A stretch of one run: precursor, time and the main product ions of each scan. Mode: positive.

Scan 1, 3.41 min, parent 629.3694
120.0819:264 126.0266:152 183.1492:496 227.1848:168 240.9211:156 245.1366:184 274.1583:204 328.2237:703 399.1950:204 629.3681:999

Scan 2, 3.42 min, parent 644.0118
183.1470:346 223.1156:235 266.1341:288 399.2508:245 427.2287:245 477.0403:255 568.3820:240 640.7755:341 641.3744:303 644.0129:999

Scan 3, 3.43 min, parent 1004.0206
226.9044:267 244.1303:253 320.7450:258 379.9562:249 406.1962:239 485.1810:244 510.7566:244 644.2103:295 943.9046:276 943.9938:999

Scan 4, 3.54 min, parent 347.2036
121.0839:78 132.1024:96 171.1501:999 172.1511:114 188.0656:164 199.1461:657 200.1487:160 217.1353:88 235.1083:195 336.1728:83

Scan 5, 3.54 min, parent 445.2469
136.0753:270 229.1524:800 230.1646:436 235.1449:740 245.1300:470 263.1370:999 316.1140:315 383.2220:443 384.2312:252 409.1789:259

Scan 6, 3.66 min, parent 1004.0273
245.1147:80 344.1837:95 459.9304:91 501.2852:82 542.7730:109 625.3498:111 943.8533:178 943.9941:999 945.0117:316 950.5026:80

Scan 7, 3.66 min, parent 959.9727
217.1453:246 229.9215:260 280.1584:269 300.1307:334 655.3405:317 714.9347:233 829.8619:229 901.9637:242 902.0083:273 959.9706:999

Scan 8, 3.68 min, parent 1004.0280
379.9971:101 417.1831:95 419.2132:123 458.3073:89 816.2117:87 832.3295:91 912.8278:109 943.9208:133 943.9916:999 944.9799:317

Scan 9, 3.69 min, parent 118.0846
91.0550:152 118.0870:999

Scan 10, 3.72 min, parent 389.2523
111.0372:96 163.0864:73 229.1531:143 275.1951:91 291.8063:45 315.9446:46 335.1837:87 348.0110:42 387.2125:49 389.2532:999

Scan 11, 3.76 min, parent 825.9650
247.8618:80 247.8924:104 248.8896:72 299.9264:129 345.1703:67 581.9235:147 693.9400:131 695.9030:96 695.9675:84 825.9630:999

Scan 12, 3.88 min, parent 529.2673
215.1419:240 229.1441:249 230.1577:308 245.1142:228 255.1121:948 256.1307:291 278.9198:299 283.1093:999 380.1575:493 511.2652:489

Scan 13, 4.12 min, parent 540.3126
132.1098:313 169.0614:264 169.1443:370 279.1725:562 308.1978:517 376.2116:328 431.9352:302 473.2775:999 493.2299:256 508.2765:667

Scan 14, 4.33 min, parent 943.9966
249.0992:89 252.8367:75 272.9327:119 434.2533:68 451.8307:95 574.0851:80 642.2430:128 661.2913:78 898.0574:87 943.9960:999

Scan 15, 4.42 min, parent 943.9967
111.0452:480 248.1209:584 399.1980:506 683.4146:480 784.5612:688 799.1569:623 820.9023:999 864.8271:662 902.0121:519 942.0060:713

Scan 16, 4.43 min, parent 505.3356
261.0050:100 289.1867:150 293.1497:160 418.0246:70 423.1536:53 434.0757:100 453.8065:250 463.2270:190 503.3050:83 505.3362:999

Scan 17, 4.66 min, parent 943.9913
169.0722:57 239.1092:64 324.2110:64 461.2892:65 537.1594:57 549.1510:49 675.1783:50 738.1616:56 820.8139:64 943.9929:999

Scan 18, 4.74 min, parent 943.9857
111.0795:159 163.0279:119 269.2407:103 355.2866:177 366.3022:108 404.0049:135 441.3722:180 442.3663:95 587.4307:169 943.9806:999

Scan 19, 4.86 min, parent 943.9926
205.1080:97 207.0924:83 266.8159:65 276.0695:109 288.8756:70 335.0597:80 594.8820:58 635.2290:53 901.2723:67 943.9911:999

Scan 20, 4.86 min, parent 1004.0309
221.0890:132 251.0283:104 370.2350:121 439.9978:130 543.9813:138 941.3643:107 943.9762:999 944.9745:264 945.0236:168 959.0327:98

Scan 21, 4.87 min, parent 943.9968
288.8413:55 329.1732:50 368.9840:106 421.0190:48 457.1695:39 587.9360:51 815.3808:99 819.3821:55 886.8596:56 943.9841:999

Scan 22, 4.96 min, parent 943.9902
282.9189:103 338.0999:73 371.1017:73 447.1595:70 457.2151:88 512.9971:67 577.2401:80 748.2364:71 940.9979:107 943.9950:999

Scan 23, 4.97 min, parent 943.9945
136.0705:54 249.1326:105 379.1634:79 483.1999:46 523.1328:74 584.2151:56 685.0203:61 713.3814:72 917.1110:87 943.9833:999

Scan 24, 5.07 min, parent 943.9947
94.1053:32 225.0097:124 358.9399:119 363.2146:87 517.6730:47 623.9869:31 651.2499:61 724.3129:53 768.9734:42 943.9915:999

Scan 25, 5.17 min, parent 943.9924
155.0607:81 162.9713:81 305.0858:75 344.9408:55 354.9025:53 437.1961:70 658.7918:86 732.1215:86 740.7572:70 944.0002:999

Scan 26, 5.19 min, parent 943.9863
93.9293:53 437.1938:76 449.2563:123 487.0636:56 529.2194:120 561.0363:82 673.0746:200 943.9883:999

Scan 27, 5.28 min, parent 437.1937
178.8865:701 247.8628:999 268.9305:964 310.9093:841 332.1388:806 337.1880:631 355.1951:613 377.1764:596 378.2409:841 395.1680:928

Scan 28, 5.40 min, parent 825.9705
238.8697:88 243.9001:92 245.9439:90 266.9262:138 380.8648:90 414.9641:134 659.1893:160 664.7939:88 710.0259:88 825.9645:999

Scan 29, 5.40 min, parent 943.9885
125.0686:78 252.0619:101 451.2285:58 661.4617:58 745.3115:40 756.9685:63 888.8981:49 925.9481:75 941.8159:55 943.9941:999

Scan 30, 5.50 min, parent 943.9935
260.8638:118 281.0059:89 424.4818:120 471.2093:87 540.1837:162 656.6706:82 699.0057:118 886.8492:98 905.0499:84 943.9982:999

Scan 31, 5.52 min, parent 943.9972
217.2539:39 288.1995:83 405.2254:60 432.8685:39 541.1147:64 634.7365:50 767.4689:64 881.1273:78 941.9388:52 943.9991:999

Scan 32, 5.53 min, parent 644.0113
222.8858:178 251.1260:163 262.2054:86 300.2715:245 423.9675:240 465.9325:192 492.2775:221 583.0652:139 583.1420:173 644.0167:999

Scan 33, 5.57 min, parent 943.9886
168.0793:71 460.7511:70 544.9882:70 594.0306:60 665.3145:52 750.9590:76 839.8057:58 901.0140:81 926.4476:73 943.9837:999

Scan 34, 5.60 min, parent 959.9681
144.0491:697 145.0855:453 404.2263:558 594.3121:360 635.4344:442 696.6658:372 696.9788:383 857.1550:383 957.9899:999 958.0504:430

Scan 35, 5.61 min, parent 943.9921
424.4780:111 554.4211:74 668.8594:78 679.0314:70 794.1392:88 838.9442:94 901.1266:144 941.0365:103 941.1092:70 943.9880:999

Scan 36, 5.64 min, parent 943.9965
167.9239:102 191.0319:210 290.9619:80 307.1955:115 370.1830:221 483.1048:84 667.1352:109 699.9355:95 769.9893:71 943.9894:999

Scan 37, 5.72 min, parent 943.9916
155.0678:66 308.9330:80 348.7985:104 434.1723:127 455.0049:78 824.2787:66 884.2104:71 886.9638:52 897.1027:73 943.9810:999

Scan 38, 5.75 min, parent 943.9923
155.0721:89 234.9617:64 253.0994:54 323.1198:72 609.1037:80 687.7509:86 772.9064:66 800.1700:70 906.0880:82 943.9991:999

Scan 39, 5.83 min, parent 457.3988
116.0698:132 308.1320:92 310.2834:96 373.7617:78 380.3110:90 398.3208:99 399.3369:94 415.1154:83 440.3855:119 457.3988:999

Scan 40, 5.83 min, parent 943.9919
133.0867:142 191.9214:97 279.1721:125 406.8296:94 466.8610:142 596.0405:125 667.6910:83 686.0284:102 749.0635:105 943.9865:999

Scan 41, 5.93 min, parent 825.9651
158.9654:153 245.8947:199 249.0131:121 257.9592:160 325.9300:151 367.9095:172 373.1750:160 512.9899:141 581.9385:357 825.9674:999

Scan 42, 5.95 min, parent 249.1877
109.9063:48 115.9454:137 193.1180:167 194.1188:178 249.1845:999

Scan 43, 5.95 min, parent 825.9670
213.1132:104 245.8925:185 266.8778:114 275.9093:145 337.9042:151 401.9170:120 469.9186:141 496.5666:108 693.9659:185 825.9677:999

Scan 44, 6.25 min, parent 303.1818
137.0130:184 153.0013:71 171.0134:74 172.9998:74 173.1562:61 221.1067:128 222.1116:80 237.0895:77 238.0994:114 303.1816:999

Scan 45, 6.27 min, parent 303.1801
109.0999:212 121.0001:188 152.9957:410 171.0193:232 263.1804:261 285.1676:183 286.0573:174 291.0084:372 301.1458:381 303.1781:999

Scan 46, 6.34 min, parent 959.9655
141.0391:134 226.0775:83 235.0919:95 351.3484:76 357.1748:104 472.9991:78 567.8247:99 687.1329:83 957.9797:125 959.9580:999

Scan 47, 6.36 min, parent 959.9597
342.9362:188 351.1152:151 359.9531:232 410.2631:200 423.1943:220 469.9236:155 543.9534:163 825.9908:159 957.9979:253 959.9669:999

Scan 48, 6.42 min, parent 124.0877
114.8234:48 124.0852:999

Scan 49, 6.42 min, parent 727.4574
243.1213:55 435.2261:66 474.1031:95 483.8976:76 486.8700:82 552.5056:210 570.9291:92 601.3311:70 660.0312:71 727.4620:999

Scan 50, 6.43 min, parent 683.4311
183.1011:72 191.0865:110 299.2568:100 341.1618:82 351.1789:76 356.9019:86 372.8439:112 435.2141:81 598.3298:155 683.4259:999

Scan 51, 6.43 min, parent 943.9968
201.1222:183 253.1380:239 292.3166:272 301.0737:263 325.2278:164 338.9869:164 537.8318:192 545.0353:183 739.0351:333 943.9956:999

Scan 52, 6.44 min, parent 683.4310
222.0713:70 244.8846:83 293.0830:75 508.4128:29 551.5041:49 585.9328:32 611.3516:51 640.0366:37 662.4520:70 683.4352:999

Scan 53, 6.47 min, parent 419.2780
321.1505:89 357.9402:134 362.2007:54 364.6724:122 380.2409:122 417.0058:146 417.2669:155 419.2795:999

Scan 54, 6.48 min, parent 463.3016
85.9917:43 231.1400:111 289.0370:25 310.9395:43 311.1574:111 323.7250:41 341.7522:41 378.1963:86 403.2702:86 463.3024:999

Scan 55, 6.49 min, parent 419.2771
207.9789:39 246.2116:17 269.2265:51 277.8022:17 293.1313:63 351.7898:19 357.2848:42 373.2252:32 416.8331:22 419.2822:999

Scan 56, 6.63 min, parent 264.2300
106.7543:48 264.2300:999

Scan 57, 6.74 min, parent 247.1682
124.0501:182 124.0867:999 151.7641:38 167.7860:65 195.2987:62

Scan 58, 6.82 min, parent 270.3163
185.9390:40 270.3155:999

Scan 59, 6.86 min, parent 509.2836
244.0831:100 306.1629:92 311.2989:38 312.2958:71 393.3002:64 449.0444:85 453.2279:43 507.2051:47 507.2988:64 509.2780:999

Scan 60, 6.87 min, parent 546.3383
263.0458:579 264.0482:125 319.1127:620 362.8694:140 375.1696:792 377.1369:125 431.2343:261 487.2936:999 488.2986:164 544.3737:162

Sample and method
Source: Staphylococcus aureus
Instrument: maXis
Extract: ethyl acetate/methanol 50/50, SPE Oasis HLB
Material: bacterial isolate extract
Clinical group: atopic dermatitis
Title: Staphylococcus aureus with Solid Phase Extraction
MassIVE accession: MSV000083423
